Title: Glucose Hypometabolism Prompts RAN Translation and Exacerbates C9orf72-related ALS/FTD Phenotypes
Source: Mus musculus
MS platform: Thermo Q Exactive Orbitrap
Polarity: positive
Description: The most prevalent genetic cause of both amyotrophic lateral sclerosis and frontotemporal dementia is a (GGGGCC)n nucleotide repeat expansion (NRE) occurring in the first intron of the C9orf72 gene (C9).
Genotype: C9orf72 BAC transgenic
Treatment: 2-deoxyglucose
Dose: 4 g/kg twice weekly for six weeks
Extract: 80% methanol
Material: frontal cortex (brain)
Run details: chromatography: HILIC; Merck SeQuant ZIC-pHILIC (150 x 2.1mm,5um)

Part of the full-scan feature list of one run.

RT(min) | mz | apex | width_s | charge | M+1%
13.34 | 74.096 | 4.4e5 | 552 | - | -
13.34 | 186.123 | 7.4e4 | 359 | - | -
13.34 | 163.139 | 3.4e4 | 13 | - | -
13.34 | 351.067 | 2.9e4 | 13 | - | -
13.34 | 308.108 | 2.9e4 | 28 | - | -
13.34 | 611.024 | 2.9e4 | 10 | - | -
13.34 | 247.096 | 2.4e4 | 26 | - | -
13.36 | 120.102 | 7.7e4 | 210 | - | -
13.36 | 205.081 | 3.2e4 | 15 | - | -
13.38 | 180.086 | 7.0e4 | 56 | - | -
13.38 | 147.112 | 4.5e4 | 24 | - | -
13.40 | 174.148 | 2.5e4 | 98 | - | -
13.40 | 216.122 | 2.4e4 | 51 | - | -
13.43 | 163.125 | 3.4e4 | 32 | - | -
13.45 | 248.087 | 7.6e4 | 10 | - | -
13.45 | 709.933 | 5.3e4 | 48 | - | -
13.47 | 195.122 | 2.4e5 | 81 | - | -
13.47 | 277.090 | 8.1e4 | 15 | - | -
13.47 | 828.421 | 3.5e4 | 9 | - | -
13.47 | 300.890 | 3.0e4 | 49 | - | -
13.47 | 235.117 | 2.9e4 | 62 | - | -
13.47 | 231.133 | 2.7e4 | 226 | - | -
13.49 | 278.099 | 9.3e4 | 13 | - | -
13.49 | 199.038 | 4.4e4 | 290 | - | -
13.49 | 210.169 | 3.4e4 | 100 | - | -
13.49 | 315.057 | 3.2e4 | 10 | - | -
13.49 | 419.042 | 3.2e4 | 8 | - | -
13.49 | 744.080 | 2.8e4 | 12 | - | -
13.49 | 161.092 | 2.4e4 | 54 | - | -
13.51 | 299.084 | 4.0e5 | 12 | 1 | 11
13.51 | 488.189 | 1.1e5 | 12 | 1 | 22
13.51 | 260.076 | 7.5e4 | 14 | - | -
13.51 | 321.066 | 4.6e4 | 10 | - | -
13.51 | 140.070 | 4.4e4 | 362 | - | -
13.51 | 165.065 | 3.4e4 | 321 | - | -
13.51 | 234.133 | 2.6e4 | 118 | - | -
13.53 | 214.070 | 4.2e4 | 12 | - | -
13.53 | 212.104 | 3.5e4 | 14 | - | -
13.55 | 320.108 | 5.2e4 | 14 | - | -
13.55 | 270.147 | 4.6e4 | 57 | - | -
13.55 | 621.192 | 3.9e4 | 10 | - | -
13.58 | 508.001 | 8.5e4 | 26 | - | -
13.58 | 621.318 | 4.1e4 | 29 | - | -
13.58 | 288.046 | 2.8e4 | 16 | - | -
13.58 | 827.919 | 2.4e4 | 39 | - | -
13.60 | 163.126 | 3.5e4 | 19 | - | -
13.60 | 191.081 | 2.4e4 | 109 | - | -
13.62 | 348.050 | 8.4e4 | 13 | - | -
13.62 | 305.000 | 2.8e4 | 9 | - | -
13.64 | 402.977 | 2.7e4 | 6 | - | -
13.64 | 223.057 | 2.4e4 | 290 | - | -
13.66 | 290.097 | 3.8e4 | 16 | - | -
13.66 | 285.068 | 2.5e4 | 12 | - | -
13.68 | 263.086 | 4.0e5 | 10 | 1 | 11
13.68 | 375.113 | 1.5e5 | 14 | 1 | 20
13.68 | 163.139 | 3.7e4 | 29 | - | -
13.68 | 709.647 | 2.8e4 | 16 | - | -
13.73 | 176.037 | 1.2e5 | 16 | - | -
13.73 | 230.124 | 1.1e5 | 39 | - | -
13.75 | 212.105 | 3.5e4 | 22 | - | -
13.79 | 307.082 | 2.2e5 | 13 | 2 | 21
13.79 | 635.139 | 1.1e5 | 13 | 1 | 25
13.79 | 306.092 | 5.2e4 | 14 | - | -
13.79 | 710.363 | 3.5e4 | 18 | - | -
13.81 | 274.013 | 1.3e5 | 17 | - | -
13.81 | 709.790 | 4.7e4 | 26 | - | -
13.81 | 188.139 | 3.1e4 | 17 | - | -
13.81 | 158.922 | 2.4e4 | 49 | - | -
13.81 | 295.995 | 2.4e4 | 13 | - | -
13.84 | 249.071 | 2.1e5 | 13 | - | -
13.84 | 271.053 | 2.4e4 | 9 | - | -
13.86 | 163.125 | 3.5e4 | 44 | - | -
13.86 | 308.071 | 2.3e4 | 13 | - | -
13.86 | 218.149 | 2.3e4 | 16 | - | -
13.90 | 170.117 | 2.6e4 | 309 | - | -
13.90 | 194.153 | 2.6e4 | 226 | - | -
13.92 | 347.228 | 2.3e4 | 26 | - | -
13.95 | 189.134 | 3.7e5 | 21 | 1 | 8
13.95 | 509.153 | 7.5e4 | 16 | 1 | 28
13.95 | 222.005 | 2.5e4 | 42 | - | -
13.99 | 163.127 | 3.2e4 | 30 | - | -
13.99 | 121.076 | 2.7e4 | 177 | - | -
14.03 | 183.974 | 5.9e4 | 58 | - | -
14.06 | 203.150 | 1.1e5 | 22 | - | -
14.06 | 247.094 | 2.6e4 | 58 | - | -
14.06 | 117.074 | 2.6e4 | 16 | - | -
14.08 | 115.086 | 1.5e5 | 40 | - | -
14.10 | 534.114 | 8.4e4 | 21 | - | -
14.12 | 590.087 | 7.7e4 | 15 | - | -
14.12 | 334.034 | 3.6e4 | 16 | - | -
14.12 | 828.255 | 3.4e4 | 73 | - | -
14.12 | 234.169 | 2.6e4 | 170 | - | -
14.14 | 444.030 | 6.0e4 | 15 | - | -
14.16 | 542.126 | 3.5e4 | 8 | - | -
14.18 | 123.594 | 5.8e4 | 11 | - | -
14.18 | 241.154 | 5.8e4 | 292 | - | -
14.18 | 290.268 | 4.2e4 | 289 | - | -
14.21 | 336.139 | 3.4e5 | 13 | 1 | 13
14.21 | 190.107 | 1.3e5 | 225 | - | -
14.21 | 409.163 | 8.8e4 | 13 | - | -
14.21 | 451.165 | 7.2e4 | 15 | - | -
14.21 | 250.050 | 5.1e4 | 20 | - | -
14.21 | 134.071 | 4.5e4 | 326 | - | -
14.21 | 212.084 | 4.3e4 | 40 | - | -
14.21 | 259.091 | 4.3e4 | 13 | - | -
14.21 | 247.177 | 3.4e4 | 11 | - | -
14.21 | 214.179 | 3.4e4 | 237 | - | -
14.21 | 202.107 | 3.2e4 | 326 | - | -
14.21 | 256.164 | 3.1e4 | 48 | - | -
14.21 | 215.093 | 2.9e4 | 22 | - | -
14.21 | 187.096 | 2.3e4 | 131 | - | -
14.23 | 475.202 | 1.7e5 | 11 | 1 | 22
14.23 | 239.138 | 1.4e5 | 262 | - | -
14.23 | 241.081 | 5.9e4 | 14 | - | -
14.23 | 366.149 | 5.8e4 | 14 | - | -
14.23 | 136.039 | 3.7e4 | 16 | - | -
14.23 | 243.026 | 3.3e4 | 14 | - | -
14.23 | 371.042 | 3.0e4 | 15 | - | -
14.23 | 436.191 | 2.7e4 | 10 | - | -
14.23 | 88.039 | 2.6e4 | 10 | - | -
14.23 | 118.065 | 2.5e4 | 158 | - | -
14.23 | 145.122 | 2.5e4 | 260 | - | -
14.23 | 581.191 | 2.4e4 | 5 | - | -
14.25 | 363.149 | 1.7e5 | 13 | 1 | 18
14.25 | 609.186 | 1.6e5 | 9 | 1 | 33
14.25 | 70.128 | 1.5e5 | 9 | - | -
14.25 | 349.060 | 1.5e5 | 15 | - | -
14.25 | 647.142 | 9.8e4 | 9 | - | -
14.25 | 158.044 | 9.2e4 | 13 | - | -
14.25 | 447.037 | 5.9e4 | 14 | - | -
14.25 | 70.127 | 5.8e4 | 9 | - | -
14.25 | 214.098 | 5.7e4 | 24 | - | -
14.25 | 269.075 | 5.4e4 | 13 | - | -
14.25 | 653.150 | 4.4e4 | 9 | - | -
14.25 | 428.035 | 3.9e4 | 41 | - | -
14.25 | 828.087 | 3.7e4 | 22 | - | -
14.25 | 76.273 | 3.1e4 | 11 | - | -
14.25 | 389.075 | 3.1e4 | 9 | - | -
14.25 | 70.240 | 3.0e4 | 9 | - | -
14.25 | 437.186 | 2.5e4 | 8 | - | -
14.25 | 458.175 | 2.4e4 | 9 | - | -
14.27 | 408.160 | 4.6e5 | 14 | - | -
14.27 | 287.086 | 2.8e5 | 13 | 1 | 15
14.27 | 667.080 | 1.6e5 | 14 | - | -
14.27 | 322.123 | 1.6e5 | 13 | 1 | 14
14.27 | 626.213 | 1.0e5 | 9 | 1 | 31
14.27 | 612.179 | 7.0e4 | 14 | 1 | 24
14.27 | 452.149 | 6.8e4 | 13 | - | -
14.27 | 378.186 | 6.0e4 | 15 | - | -
14.27 | 212.086 | 4.9e4 | 15 | - | -
14.27 | 235.080 | 3.8e4 | 19 | - | -
14.27 | 163.140 | 3.3e4 | 27 | - | -
14.27 | 195.087 | 3.0e4 | 123 | - | -
14.27 | 378.149 | 2.8e4 | 15 | - | -
14.29 | 538.166 | 3.6e5 | 15 | 1 | 20
14.29 | 516.184 | 5.1e4 | 13 | - | -
14.29 | 350.154 | 4.7e4 | 15 | - | -
14.29 | 173.128 | 2.8e4 | 151 | - | -
14.29 | 145.108 | 2.4e4 | 23 | - | -
14.31 | 465.217 | 3.1e4 | 11 | - | -
14.31 | 260.171 | 2.9e4 | 22 | - | -
14.31 | 143.117 | 2.7e4 | 321 | - | -
14.31 | 134.060 | 2.5e4 | 264 | - | -
14.31 | 246.133 | 2.4e4 | 13 | - | -
14.33 | 372.215 | 6.0e4 | 15 | - | -
14.33 | 161.117 | 5.3e4 | 270 | - | -
14.33 | 212.083 | 4.6e4 | 20 | - | -
14.33 | 567.176 | 3.1e4 | 9 | - | -
14.33 | 163.125 | 3.1e4 | 10 | - | -
14.35 | 372.044 | 1.5e5 | 13 | - | -
14.35 | 245.076 | 8.4e4 | 15 | - | -
14.35 | 710.076 | 7.2e4 | 28 | - | -
14.35 | 320.108 | 3.2e4 | 20 | - | -
14.35 | 668.083 | 3.1e4 | 13 | - | -
14.37 | 263.086 | 4.4e5 | 17 | 1 | 10
14.37 | 376.999 | 7.0e4 | 13 | - | -
14.37 | 285.068 | 4.1e4 | 13 | - | -
14.39 | 72.081 | 1.0e5 | 26 | - | -
14.39 | 710.219 | 7.7e4 | 6 | - | -
14.39 | 183.109 | 6.8e4 | 15 | - | -
14.42 | 162.125 | 1.2e5 | 15 | - | -
14.42 | 218.149 | 7.9e4 | 18 | - | -
14.42 | 228.195 | 6.5e4 | 358 | - | -
14.42 | 149.059 | 3.3e4 | 284 | - | -
14.46 | 313.063 | 6.6e4 | 13 | - | -
14.46 | 714.474 | 3.0e4 | 22 | - | -
14.46 | 119.081 | 2.6e4 | 70 | - | -
14.48 | 249.071 | 2.3e5 | 13 | 1 | 9
14.48 | 291.081 | 1.3e5 | 12 | - | -
14.48 | 714.558 | 4.9e4 | 42 | - | -
14.48 | 184.096 | 3.7e4 | 286 | - | -
14.50 | 779.425 | 3.5e4 | 21 | - | -
14.50 | 271.052 | 3.4e4 | 12 | - | -
14.52 | 100.039 | 2.6e4 | 317 | - | -
14.55 | 308.019 | 5.1e4 | 13 | - | -
14.57 | 368.039 | 2.3e4 | 13 | - | -
14.59 | 466.012 | 5.2e4 | 21 | - | -
14.61 | 606.082 | 2.0e5 | 14 | 1 | 20
14.61 | 714.975 | 4.3e4 | 20 | - | -
14.63 | 714.892 | 4.0e4 | 48 | - | -
14.63 | 779.608 | 4.0e4 | 29 | - | -
14.63 | 152.056 | 3.0e4 | 30 | - | -
14.63 | 259.020 | 2.4e4 | 11 | - | -
14.63 | 233.058 | 2.4e4 | 20 | - | -
14.66 | 142.938 | 8.2e4 | 13 | - | -
14.66 | 163.125 | 3.9e4 | 45 | - | -
14.66 | 628.064 | 3.1e4 | 13 | - | -
14.66 | 308.071 | 2.5e4 | 17 | - | -
14.68 | 194.048 | 1.7e5 | 14 | - | -
14.68 | 183.965 | 7.4e4 | 12 | - | -
14.68 | 355.056 | 7.1e4 | 13 | - | -
14.68 | 779.699 | 4.1e4 | 20 | - | -
14.68 | 164.920 | 4.0e4 | 16 | - | -
14.68 | 519.177 | 2.5e4 | 38 | - | -
14.70 | 360.011 | 1.2e5 | 13 | - | -
14.70 | 714.725 | 7.3e4 | 13 | - | -
14.70 | 251.069 | 3.6e4 | 20 | - | -
14.79 | 109.076 | 6.1e4 | 350 | - | -
14.79 | 714.642 | 5.5e4 | 21 | - | -
14.83 | 130.086 | 4.7e5 | 9 | - | -
14.83 | 248.076 | 5.8e4 | 11 | - | -
14.83 | 270.057 | 4.6e4 | 11 | - | -
14.83 | 295.058 | 4.4e4 | 12 | - | -
14.85 | 174.123 | 6.0e4 | 17 | - | -
14.85 | 157.080 | 4.8e4 | 47 | - | -
14.88 | 166.049 | 5.3e4 | 216 | - | -
14.88 | 261.120 | 3.5e4 | 22 | - | -
14.88 | 689.119 | 3.2e4 | 13 | - | -
14.90 | 779.699 | 4.0e4 | 12 | - | -
14.90 | 325.160 | 3.9e4 | 20 | - | -
14.94 | 163.139 | 4.0e4 | 35 | - | -
14.94 | 212.105 | 2.9e4 | 9 | - | -
14.96 | 147.105 | 5.7e4 | 16 | - | -
14.96 | 714.474 | 2.5e4 | 27 | - | -
14.98 | 89.071 | 3.4e4 | 326 | - | -
15.01 | 232.165 | 2.5e5 | 16 | 1 | 11
15.01 | 154.086 | 1.6e5 | 147 | - | -
15.01 | 113.071 | 1.1e5 | 369 | - | -
15.01 | 527.032 | 5.5e4 | 13 | - | -
15.01 | 246.155 | 4.5e4 | 20 | - | -
15.01 | 621.317 | 2.9e4 | 12 | - | -
15.01 | 141.102 | 2.8e4 | 320 | - | -
15.01 | 709.789 | 2.8e4 | 75 | - | -
15.01 | 110.071 | 2.3e4 | 196 | - | -
15.05 | 166.107 | 2.7e4 | 101 | - | -
15.05 | 139.123 | 2.5e4 | 321 | - | -
15.07 | 358.199 | 3.5e5 | 13 | 1 | 14
15.07 | 191.076 | 1.6e5 | 16 | - | -
15.07 | 84.081 | 1.3e5 | 29 | - | -
15.07 | 169.094 | 1.1e5 | 16 | - | -
15.07 | 125.107 | 4.5e4 | 356 | - | -
15.07 | 289.052 | 3.2e4 | 13 | - | -
15.09 | 129.102 | 1.7e5 | 21 | - | -
15.09 | 360.068 | 1.5e5 | 14 | 1 | 12
15.09 | 147.107 | 1.2e5 | 10 | - | -
15.09 | 147.118 | 1.0e5 | 18 | - | -
15.09 | 146.165 | 3.1e4 | 21 | - | -
15.09 | 147.103 | 2.9e4 | 26 | - | -
15.09 | 212.104 | 2.8e4 | 8 | - | -
15.09 | 151.050 | 2.3e4 | 44 | - | -
15.12 | 406.144 | 4.4e4 | 22 | - | -
15.12 | 779.516 | 4.0e4 | 14 | - | -
15.12 | 276.151 | 3.1e4 | 21 | - | -
15.14 | 183.112 | 2.3e4 | 169 | - | -
15.14 | 200.164 | 2.3e4 | 256 | - | -
15.16 | 137.059 | 8.3e4 | 134 | - | -
15.16 | 74.071 | 3.8e4 | 47 | - | -
15.18 | 163.126 | 4.0e4 | 43 | - | -
15.18 | 710.220 | 3.0e4 | 30 | - | -
15.24 | 215.015 | 2.1e5 | 12 | - | -
15.24 | 236.997 | 1.7e5 | 21 | - | -
15.24 | 306.074 | 7.9e4 | 12 | - | -
15.24 | 316.050 | 4.1e4 | 22 | - | -
15.24 | 230.230 | 2.7e4 | 324 | - | -
15.29 | 200.022 | 4.9e4 | 261 | - | -
15.29 | 163.127 | 3.6e4 | 6 | - | -
15.31 | 257.098 | 3.9e4 | 53 | - | -
15.31 | 252.971 | 2.4e4 | 15 | - | -
15.33 | 137.107 | 2.9e4 | 214 | - | -
15.35 | 182.031 | 3.9e4 | 285 | - | -
15.37 | 174.112 | 3.5e4 | 292 | - | -
15.37 | 258.979 | 2.6e4 | 20 | - | -
15.42 | 115.094 | 1.1e5 | 373 | - | -
15.42 | 446.082 | 6.4e4 | 13 | - | -
15.44 | 424.100 | 4.1e5 | 13 | 1 | 16
15.44 | 147.055 | 2.9e4 | 325 | - | -
15.46 | 159.112 | 1.3e5 | 391 | - | -
15.46 | 327.007 | 7.0e4 | 329 | - | -
15.46 | 170.081 | 5.1e4 | 275 | - | -
15.46 | 150.091 | 3.0e4 | 321 | - | -
15.48 | 175.110 | 3.7e5 | 8 | - | -
15.48 | 151.096 | 3.6e5 | 307 | 1 | 7
15.48 | 158.092 | 3.5e5 | 10 | - | -
15.48 | 175.107 | 1.2e5 | 18 | - | -
15.48 | 193.143 | 7.8e4 | 90 | - | -
15.48 | 175.104 | 7.6e4 | 17 | - | -
15.48 | 143.081 | 7.4e4 | 360 | - | -
15.48 | 329.004 | 7.1e4 | 353 | - | -
15.48 | 156.101 | 4.8e4 | 325 | - | -
15.48 | 126.102 | 4.1e4 | 145 | - | -
15.48 | 180.101 | 3.3e4 | 307 | - | -
15.48 | 212.084 | 2.7e4 | 14 | - | -
15.48 | 209.138 | 2.7e4 | 72 | - | -
15.48 | 165.102 | 2.6e4 | 314 | - | -
15.48 | 168.113 | 2.4e4 | 50 | - | -
15.48 | 226.164 | 2.3e4 | 49 | - | -
15.50 | 172.133 | 4.9e4 | 348 | - | -
15.50 | 779.516 | 3.3e4 | 13 | - | -
15.50 | 199.107 | 3.3e4 | 257 | - | -
15.50 | 709.646 | 2.4e4 | 9 | - | -
15.50 | 235.117 | 2.4e4 | 23 | - | -
15.52 | 175.131 | 8.2e4 | 23 | - | -
15.52 | 70.065 | 5.3e4 | 25 | - | -
15.52 | 486.062 | 4.1e4 | 15 | - | -
15.52 | 188.127 | 3.6e4 | 324 | - | -
15.52 | 224.185 | 3.6e4 | 83 | - | -
15.52 | 135.101 | 3.1e4 | 100 | - | -
15.52 | 621.442 | 2.3e4 | 20 | - | -
15.54 | 464.080 | 3.9e5 | 14 | 1 | 17
15.54 | 168.122 | 2.1e5 | 132 | 1 | 7
15.54 | 119.089 | 9.1e4 | 367 | - | -
15.54 | 219.082 | 9.1e4 | 22 | - | -
15.54 | 119.060 | 4.7e4 | 254 | - | -
15.54 | 131.117 | 3.4e4 | 300 | - | -
15.54 | 295.077 | 2.9e4 | 16 | - | -
15.54 | 247.096 | 2.6e4 | 191 | - | -
15.54 | 225.195 | 2.5e4 | 228 | - | -
15.56 | 150.054 | 3.5e5 | 255 | - | -
15.56 | 197.100 | 2.7e5 | 20 | 1 | 9
15.56 | 195.122 | 2.2e5 | 76 | - | -
15.56 | 152.070 | 2.1e5 | 242 | - | -
15.56 | 260.171 | 2.1e5 | 18 | 1 | 14
15.56 | 130.589 | 1.9e5 | 17 | - | -
15.56 | 122.076 | 1.6e5 | 18 | - | -
15.56 | 131.081 | 9.1e4 | 333 | - | -
15.56 | 89.059 | 8.4e4 | 365 | - | -
15.56 | 212.148 | 6.8e4 | 74 | - | -
15.56 | 113.107 | 5.8e4 | 355 | - | -
15.56 | 163.125 | 3.8e4 | 37 | - | -
15.56 | 828.253 | 3.4e4 | 14 | - | -
15.56 | 210.169 | 3.3e4 | 62 | - | -
15.58 | 130.097 | 2.9e5 | 32 | 1 | 7
15.58 | 117.102 | 5.4e4 | 358 | - | -
15.58 | 113.090 | 4.7e4 | 196 | - | -
15.58 | 217.107 | 4.7e4 | 82 | - | -
15.58 | 157.108 | 4.6e4 | 20 | - | -
15.58 | 133.076 | 2.7e4 | 207 | - | -
15.58 | 143.126 | 2.6e4 | 78 | - | -
15.58 | 178.086 | 2.3e4 | 244 | - | -
15.60 | 158.092 | 4.8e5 | 11 | 1 | 5
15.60 | 175.126 | 4.1e5 | 25 | - | -
15.60 | 391.283 | 3.8e5 | 5 | 1 | 24
15.60 | 175.112 | 3.8e5 | 14 | - | -
15.60 | 386.205 | 2.4e5 | 17 | 1 | 13
15.60 | 536.164 | 2.2e5 | 5 | 1 | 51
15.60 | 136.021 | 1.9e5 | 5 | - | -
15.60 | 213.159 | 1.6e5 | 5 | - | -
15.60 | 610.182 | 1.3e5 | 5 | 1 | 64
15.60 | 170.096 | 1.2e5 | 38 | - | -
15.60 | 228.231 | 1.2e5 | 5 | - | -
15.60 | 199.180 | 1.2e5 | 36 | - | -
15.60 | 140.001 | 1.1e5 | 8 | - | -
15.60 | 186.185 | 9.1e4 | 352 | - | -
15.60 | 270.147 | 6.9e4 | 25 | - | -
15.60 | 149.023 | 6.2e4 | 6 | - | -
15.60 | 684.200 | 5.5e4 | 8 | - | -
15.60 | 219.173 | 4.4e4 | 10 | - | -
15.60 | 201.123 | 4.0e4 | 22 | - | -
15.60 | 253.095 | 3.8e4 | 20 | - | -
15.60 | 187.037 | 3.7e4 | 27 | - | -
15.60 | 253.179 | 3.4e4 | 300 | - | -
15.60 | 75.100 | 3.3e4 | 230 | - | -
15.60 | 279.158 | 3.0e4 | 82 | - | -
15.60 | 758.218 | 3.0e4 | 20 | - | -
15.60 | 108.044 | 2.8e4 | 199 | - | -
15.60 | 304.247 | 2.4e4 | 165 | - | -
15.63 | 175.129 | 1.5e5 | 24 | - | -
15.65 | 640.042 | 2.8e4 | 14 | - | -
15.65 | 828.086 | 2.5e4 | 19 | - | -
15.67 | 165.136 | 3.5e4 | 344 | - | -
15.67 | 234.133 | 3.2e4 | 51 | - | -
15.69 | 187.180 | 2.9e4 | 264 | - | -
15.69 | 331.001 | 2.5e4 | 121 | - | -
15.71 | 340.018 | 2.6e5 | 13 | - | -
15.71 | 181.162 | 1.4e5 | 356 | - | -
15.71 | 158.117 | 9.3e4 | 360 | - | -
15.71 | 114.055 | 6.8e4 | 353 | - | -
15.71 | 162.055 | 2.8e4 | 319 | - | -
15.73 | 344.973 | 5.1e4 | 14 | - | -
15.73 | 322.991 | 4.3e4 | 17 | - | -
15.73 | 179.081 | 2.5e4 | 148 | - | -
15.75 | 124.039 | 8.1e4 | 378 | - | -
15.75 | 169.097 | 5.8e4 | 140 | - | -
15.82 | 154.049 | 2.9e4 | 324 | - | -
15.82 | 164.070 | 2.8e4 | 326 | - | -
15.84 | 189.134 | 2.2e5 | 27 | 1 | 8
15.84 | 710.219 | 2.4e4 | 18 | - | -
15.86 | 173.103 | 5.5e4 | 39 | - | -
15.86 | 211.096 | 3.1e4 | 165 | - | -
15.88 | 127.097 | 1.1e5 | 33 | - | -
